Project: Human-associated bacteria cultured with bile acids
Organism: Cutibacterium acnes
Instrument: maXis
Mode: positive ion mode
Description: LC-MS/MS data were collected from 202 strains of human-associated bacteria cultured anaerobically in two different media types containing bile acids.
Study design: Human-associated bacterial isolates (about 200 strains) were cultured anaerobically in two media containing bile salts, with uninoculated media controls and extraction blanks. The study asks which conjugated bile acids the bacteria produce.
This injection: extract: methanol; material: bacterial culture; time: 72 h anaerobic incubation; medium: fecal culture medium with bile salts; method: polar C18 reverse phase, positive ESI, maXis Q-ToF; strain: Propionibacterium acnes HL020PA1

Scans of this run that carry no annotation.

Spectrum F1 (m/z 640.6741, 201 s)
86.0946|147  118.0880|132  129.0662|93  136.0754|999  147.0455|122  169.1301|82  181.0953|532  227.0728|104  230.0788|89  231.1646|107  246.1303|111  258.0748|103  258.1458|83  264.1369|140  275.1078|106  290.9802|78  292.1318|601  363.1595|85  414.7691|75  429.1220|70  497.3001|70  523.7632|77  525.9185|92  526.5984|81  560.3344|100  583.8246|78  640.6765|81

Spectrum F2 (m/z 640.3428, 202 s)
86.0980|360  120.0815|141  130.0630|77  136.0739|999  137.0770|88  141.1021|68  164.0702|165  181.0975|582  199.1038|78  209.0902|74  209.1198|82  216.0948|134  247.0974|77  256.1278|75  264.1274|72  275.1191|68  276.1084|74  292.1294|280  333.0608|146  340.2587|77  376.2281|74  421.1737|186  444.2711|75  484.5934|69  503.2108|81  505.2771|68  549.1790|77  549.9693|74  554.2938|72  595.3259|90  596.3318|94  604.1470|78  634.6204|80

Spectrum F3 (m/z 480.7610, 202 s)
86.0970|307  119.0454|87  125.0940|83  135.0049|94  136.0766|999  147.0455|85  149.1339|96  165.0536|81  182.0616|96  216.9863|102  227.1028|158  241.0799|149  255.0962|119  258.0793|122  275.1051|85  276.1075|89  277.1189|83  292.1266|370  309.1148|87  337.1421|87  341.2400|90  343.7226|87  352.1475|92  368.2281|87  373.1160|98  383.1572|89  409.6771|124  417.1941|85  421.1626|83  421.2277|109  429.7076|98  433.7351|107  454.1709|140  458.7420|87  460.2359|185  479.2211|85

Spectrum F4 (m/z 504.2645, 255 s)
136.0712|25  164.9203|40  190.9993|51  211.1530|45  248.9172|49  265.1116|44  295.0058|67  299.1980|34  308.8976|57  350.1528|46  363.1429|60  370.0728|70  380.9142|30  390.0994|37  393.2078|37  395.0232|52  414.2138|103  418.1311|26  422.2379|37  424.2612|128  429.2543|72  440.2395|54  443.2837|51  450.2198|52  468.2432|65  469.2385|41  474.9776|35  478.2793|45  486.2616|138  487.2598|121  502.2342|51  504.2629|999

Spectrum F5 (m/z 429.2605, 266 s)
90.9755|68  120.0800|75  140.9837|56  145.0155|89  148.1039|81  228.9692|79  238.8317|41  287.1249|50  296.8752|87  303.0054|58  308.9445|68  310.8013|66  311.2019|64  315.1727|41  324.8610|64  327.0756|50  346.9511|89  355.0565|102  408.0081|85  429.2578|999

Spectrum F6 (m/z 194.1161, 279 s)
82.9338|81  88.9513|63  91.0523|48  97.9922|63  102.9473|50  107.0486|699  123.9624|71  131.0495|48  135.0437|999  136.0493|173  136.9352|80  141.9719|62  153.9579|54  157.8888|59  166.0750|47  172.9585|105  179.0819|48  188.9180|62

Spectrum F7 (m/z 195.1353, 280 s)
83.0587|55  91.0524|61  95.0853|77  99.9882|86  107.0478|351  116.9837|70  135.0437|999  136.0469|230  136.9331|75  138.9243|78  141.9522|46  153.0384|100  156.1031|61  170.9662|66

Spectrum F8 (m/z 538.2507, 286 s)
128.9560|77  132.9813|60  140.0674|73  200.9325|90  228.8090|46  241.0002|62  296.0968|75  307.9958|65  313.1978|50  344.8738|48  356.0766|67  378.1526|112  404.7914|62  410.9522|42  420.9872|110  447.3303|102  502.2332|377  504.2656|39  520.1013|71  520.2401|681  521.1964|79  521.2508|60  522.2802|69  524.2509|77  535.3070|62  538.2502|999

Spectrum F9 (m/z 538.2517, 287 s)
86.0975|92  103.0526|92  128.9523|136  169.0986|75  177.1084|77  213.1532|62  216.9664|81  226.9514|132  232.9279|64  263.9249|74  298.7992|51  300.8959|47  340.8872|66  366.0131|43  374.8396|60  402.9737|106  437.7857|77  440.1932|70  473.2272|94  486.8211|83  502.2290|190  503.2298|98  504.2256|75  520.2333|181  521.2380|74  535.2772|94  538.2518|999

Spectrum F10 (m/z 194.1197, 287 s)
76.9277|71  95.0483|52  105.0692|49  107.0488|424  108.9602|46  121.9531|60  133.0644|74  135.0426|999  171.0030|55  175.0739|63  176.9362|82  194.1195|130

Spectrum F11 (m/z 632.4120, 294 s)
355.2637|999  356.2659|289  357.2698|59  373.2741|234  374.2756|60  431.2762|235  432.2817|83  447.2408|126  448.2410|68  465.2508|288  466.2511|68  483.2625|82

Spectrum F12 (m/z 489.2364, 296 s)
80.9469|491  81.0688|60  82.9434|293  109.1029|65  133.0945|64  146.1008|60  186.1381|65  220.9368|69  235.1604|73  255.2122|96  309.2570|71  322.1303|62  328.8686|92  333.1189|73  334.8565|71  348.0783|71  393.2057|121  394.7287|81  411.2180|314  411.6890|73  430.2486|96  431.2739|999  432.2855|110  433.2305|92  434.2325|85  447.2419|418  448.2557|81  449.2363|73  453.2565|595  454.2636|277  456.2523|79  465.0913|79  465.2550|600  466.2542|169  466.5241|71  471.2730|131
